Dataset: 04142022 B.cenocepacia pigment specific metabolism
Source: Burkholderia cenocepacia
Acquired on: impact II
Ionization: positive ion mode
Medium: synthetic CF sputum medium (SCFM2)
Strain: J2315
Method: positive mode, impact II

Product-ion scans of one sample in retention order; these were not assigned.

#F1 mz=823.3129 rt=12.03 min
```text
823.3142,100
113.0587,58
751.2934,15
752.2908,4
114.0625,4
```

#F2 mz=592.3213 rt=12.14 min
```text
592.3203,100
105.0687,20
89.0591,4
```

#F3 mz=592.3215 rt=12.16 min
```text
592.3199,100
105.0691,14
```

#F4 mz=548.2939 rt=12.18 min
```text
548.2946,100
105.0691,34
89.0586,5
133.0847,4
106.0731,3
```

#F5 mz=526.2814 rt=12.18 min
```text
526.2817,100
105.0688,40
89.0583,5
```

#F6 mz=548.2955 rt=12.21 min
```text
548.2933,100
105.0686,34
106.0720,4
89.0584,4
133.0848,4
```

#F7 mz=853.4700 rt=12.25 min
```text
853.4686,100
419.1821,24
420.1851,5
```

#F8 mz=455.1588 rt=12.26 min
```text
455.1589,100
119.0840,10
135.0804,6
107.0842,4
```

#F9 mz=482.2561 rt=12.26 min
```text
482.2549,100
105.0688,42
310.2360,8
106.0721,4
89.0580,4
```

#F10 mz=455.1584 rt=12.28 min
```text
455.1590,100
119.0847,10
135.0795,6
```

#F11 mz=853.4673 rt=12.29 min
```text
853.4706,100
419.1831,19
420.1850,5
455.1602,3
```

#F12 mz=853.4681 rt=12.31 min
```text
853.4699,100
419.1827,17
420.1876,6
455.1593,3
```

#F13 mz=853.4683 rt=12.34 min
```text
853.4706,100
419.1826,6
420.1879,2
455.1565,1
```

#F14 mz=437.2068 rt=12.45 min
```text
437.2083,100
307.1376,58
297.0653,33
261.0435,30
298.1328,27
279.0533,24
195.0132,24
279.1064,18
204.9808,16
222.9909,14
204.0180,14
235.0634,11
253.0748,10
149.0225,10
251.0753,9
217.0539,9
353.1274,8
177.0014,8
```

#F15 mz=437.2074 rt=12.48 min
```text
437.2079,100
307.1379,62
261.0424,39
298.1316,31
195.0130,29
297.0645,26
279.0538,25
279.1064,19
204.9807,18
217.0526,14
204.0176,13
251.0748,12
222.9915,12
235.0640,10
186.0073,9
253.0751,9
270.1008,9
177.0016,8
```

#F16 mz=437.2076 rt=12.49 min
```text
437.2079,100
307.1382,63
261.0426,39
279.0536,38
297.0641,32
298.1317,29
204.9804,27
195.0122,27
217.0533,22
222.9909,21
279.1070,21
235.0640,20
186.0070,16
253.0746,15
177.0017,14
167.9962,11
251.0758,10
204.0177,10
```

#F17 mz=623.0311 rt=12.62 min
```text
345.2399,100
623.0292,55
346.2453,16
540.0085,14
477.9893,9
```

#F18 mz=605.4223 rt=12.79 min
```text
605.4216,100
301.1405,21
302.1443,6
```

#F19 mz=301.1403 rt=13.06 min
```text
301.1407,100
133.1005,13
211.2050,9
173.1318,7
285.2453,5
159.1177,5
117.0699,5
109.1006,4
255.2089,4
95.0846,3
```

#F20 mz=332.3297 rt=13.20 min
```text
91.0533,100
332.3315,77
240.2685,26
92.0560,7
241.2729,5
```

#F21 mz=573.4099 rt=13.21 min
```text
291.1450,100
513.3808,48
292.1483,14
514.3820,12
123.0659,7
573.4095,6
297.2397,4
```

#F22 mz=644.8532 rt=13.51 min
```text
644.8535,100
105.0685,12
```

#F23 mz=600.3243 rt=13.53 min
```text
600.3251,100
105.0689,20
321.2391,8
301.1413,5
89.0588,4
```

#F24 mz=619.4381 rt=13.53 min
```text
619.4374,100
301.1416,22
105.0686,8
540.0049,5
302.1433,4
```

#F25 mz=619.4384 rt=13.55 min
```text
619.4372,100
301.1405,19
105.0681,8
302.1429,5
339.2501,4
```

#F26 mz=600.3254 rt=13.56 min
```text
600.3237,100
105.0687,18
301.1400,4
321.2404,4
89.0595,4
```

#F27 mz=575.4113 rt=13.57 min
```text
575.4117,100
105.0685,7
301.1413,6
```

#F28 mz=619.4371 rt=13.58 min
```text
619.4378,100
301.1399,23
105.0689,5
302.1434,5
```

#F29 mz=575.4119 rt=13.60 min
```text
575.4126,100
105.0682,8
301.1404,4
```

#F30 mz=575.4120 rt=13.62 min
```text
575.4131,100
105.0688,6
301.1402,3
```

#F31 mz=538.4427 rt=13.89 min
```text
538.4431,100
377.3387,73
351.3239,49
417.3705,46
491.4439,18
378.3418,14
418.3731,12
352.3254,12
83.0840,8
492.4459,6
473.4325,5
```

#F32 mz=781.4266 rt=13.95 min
```text
781.4277,100
171.0624,4
```

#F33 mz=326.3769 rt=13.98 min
```text
326.3777,100
186.2209,39
187.2239,5
```

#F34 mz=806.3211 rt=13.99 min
```text
806.3235,100
291.1462,6
105.0692,6
711.2792,5
```

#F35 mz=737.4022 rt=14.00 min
```text
737.4005,100
171.0612,6
199.0943,5
```

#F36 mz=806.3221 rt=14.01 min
```text
806.3245,100
291.1443,5
281.1009,5
367.1360,5
```

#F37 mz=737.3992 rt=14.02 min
```text
737.4016,100
171.0628,5
199.0948,5
156.0750,5
127.0363,4
186.0845,4
```

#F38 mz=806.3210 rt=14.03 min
```text
806.3240,100
291.1448,8
281.0996,6
367.1376,5
453.1726,4
```

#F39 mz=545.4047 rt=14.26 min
```text
527.3952,100
528.3977,41
291.1447,10
119.0847,9
303.1448,8
359.3170,5
```

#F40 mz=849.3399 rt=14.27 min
```text
849.3451,100
367.1354,4
155.0699,3
```

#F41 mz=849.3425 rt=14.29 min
```text
849.3413,100
846.8372,4
847.3392,3
453.1702,3
```

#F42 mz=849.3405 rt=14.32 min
```text
849.3422,100
367.1369,3
453.1719,3
711.2827,2
281.1014,2
```

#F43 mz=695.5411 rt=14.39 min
```text
365.2663,100
366.2695,21
353.2661,19
365.1929,11
354.2711,3
367.2720,2
```

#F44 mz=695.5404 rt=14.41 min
```text
365.2663,100
353.2662,21
366.2693,21
365.1934,11
354.2705,4
366.1958,2
```

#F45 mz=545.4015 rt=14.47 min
```text
545.4022,100
527.3953,20
528.3978,5
```

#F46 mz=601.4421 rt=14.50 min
```text
291.1449,100
541.4113,35
292.1490,14
542.4134,11
601.4433,7
123.0662,4
```

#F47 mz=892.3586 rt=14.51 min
```text
892.3613,100
889.8572,3
453.1739,2
367.1366,2
281.1000,2
155.0699,1
```

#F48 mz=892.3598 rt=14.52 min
```text
892.3606,100
367.1372,2
889.8564,2
539.2103,2
453.1758,2
889.3533,2
155.0696,1
797.3162,1
840.8325,1
281.0990,1
```

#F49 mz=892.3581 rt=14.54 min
```text
892.3605,100
367.1360,5
453.1754,4
385.1472,3
471.1819,3
539.2082,2
281.1007,2
889.8531,2
155.0691,2
889.3537,2
299.1100,2
711.2798,1
625.2460,1
797.3198,1
368.1388,1
557.2205,1
763.3061,1
754.3011,1
```

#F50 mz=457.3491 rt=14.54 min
```text
457.3493,100
438.3366,17
455.3627,16
168.0802,11
439.3422,10
144.0798,10
382.3475,6
130.0654,5
```

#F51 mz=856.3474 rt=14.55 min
```text
856.3502,100
853.8451,6
239.2369,5
523.8856,5
523.3797,5
```

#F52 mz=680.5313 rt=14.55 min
```text
353.2660,100
350.2578,22
354.2699,22
515.3956,12
515.8962,8
350.7597,8
231.1434,5
516.3978,3
351.2604,2
```

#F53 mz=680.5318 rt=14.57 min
```text
353.2657,100
354.2696,22
350.2576,22
515.3954,11
350.7593,8
515.8969,7
231.1425,4
516.3984,2
```

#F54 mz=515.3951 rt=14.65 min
```text
350.2577,100
515.3957,51
350.7591,42
231.1427,40
112.0272,34
223.0484,29
295.1947,20
387.2411,17
131.0012,17
313.2046,15
331.2154,12
351.2603,10
513.3776,8
240.1471,7
81.0686,6
95.0839,6
85.1000,5
121.0334,5
```

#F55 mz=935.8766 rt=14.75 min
```text
935.8821,100
367.1364,2
453.1732,2
932.8755,2
155.0699,1
539.2109,1
625.2454,1
385.1476,1
933.3821,1
797.3198,1
471.1851,1
883.3593,1
557.2224,1
281.0992,1
69.0321,1
```

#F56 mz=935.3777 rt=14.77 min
```text
935.3786,100
932.8745,2
453.1725,2
367.1342,2
155.0696,2
933.3965,1
471.1859,1
932.3688,1
385.1480,1
539.2073,1
281.1016,1
797.3225,1
883.3546,1
625.2479,1
892.8643,1
711.2818,1
763.3041,1
454.1778,1
```

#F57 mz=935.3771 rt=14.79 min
```text
935.3783,100
385.1485,2
155.0689,2
453.1707,2
932.8759,2
367.1364,2
933.3926,2
539.2099,1
471.1823,1
932.3682,1
797.3163,1
883.3609,1
625.2465,1
711.2834,1
797.8198,1
840.3344,1
557.2181,1
454.1758,1
```

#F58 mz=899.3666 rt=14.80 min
```text
899.3671,100
287.1968,7
367.1367,2
155.0697,2
```

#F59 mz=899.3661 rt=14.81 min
```text
899.3696,100
287.1951,4
367.1366,2
896.8685,2
```

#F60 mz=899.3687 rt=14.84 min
```text
899.3716,100
287.1953,6
897.3722,3
```

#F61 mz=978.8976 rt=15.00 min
```text
978.9002,100
975.8983,2
453.1743,2
155.0707,1
976.3987,1
367.1375,1
385.1431,1
539.2119,1
471.1846,1
```

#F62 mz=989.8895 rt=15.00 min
```text
989.8897,100
986.8837,7
987.8777,7
817.3152,6
860.3344,6
860.8322,4
946.3671,4
475.1531,4
986.3867,4
946.8672,4
389.1165,3
```

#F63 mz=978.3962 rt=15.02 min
```text
978.3969,100
975.8986,2
976.4034,2
155.0692,2
367.1365,1
453.1736,1
385.1485,1
471.1833,1
```

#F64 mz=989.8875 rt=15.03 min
```text
989.8887,100
389.1166,6
987.8777,6
986.8823,5
986.3807,4
946.8696,4
817.3163,4
860.3370,4
```

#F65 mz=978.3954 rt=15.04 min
```text
978.3958,100
976.4038,2
975.8982,2
975.3910,2
367.1356,2
155.0688,2
453.1727,1
```

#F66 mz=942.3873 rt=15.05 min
```text
942.3863,100
940.3874,3
155.0696,2
```

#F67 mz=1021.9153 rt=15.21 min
```text
1021.9174,100
1018.9125,3
155.0698,3
```

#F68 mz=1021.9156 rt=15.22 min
```text
1021.9184,100
155.0698,3
1018.9085,2
1019.4083,2
```

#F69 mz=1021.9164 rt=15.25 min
```text
1021.9175,100
1018.9074,2
155.0689,2
1019.4143,2
1018.4058,1
```

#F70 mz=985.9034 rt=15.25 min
```text
985.9069,100
982.8975,3
```

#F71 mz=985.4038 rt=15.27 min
```text
985.4058,100
155.0690,3
```

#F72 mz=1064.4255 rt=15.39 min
```text
1064.4331,100
```

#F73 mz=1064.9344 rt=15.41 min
```text
1064.9347,100
155.0693,1
453.1759,1
```

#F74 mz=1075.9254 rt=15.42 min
```text
1075.9254,100
1073.4176,6
1072.9181,5
1073.9194,5
946.8724,4
```
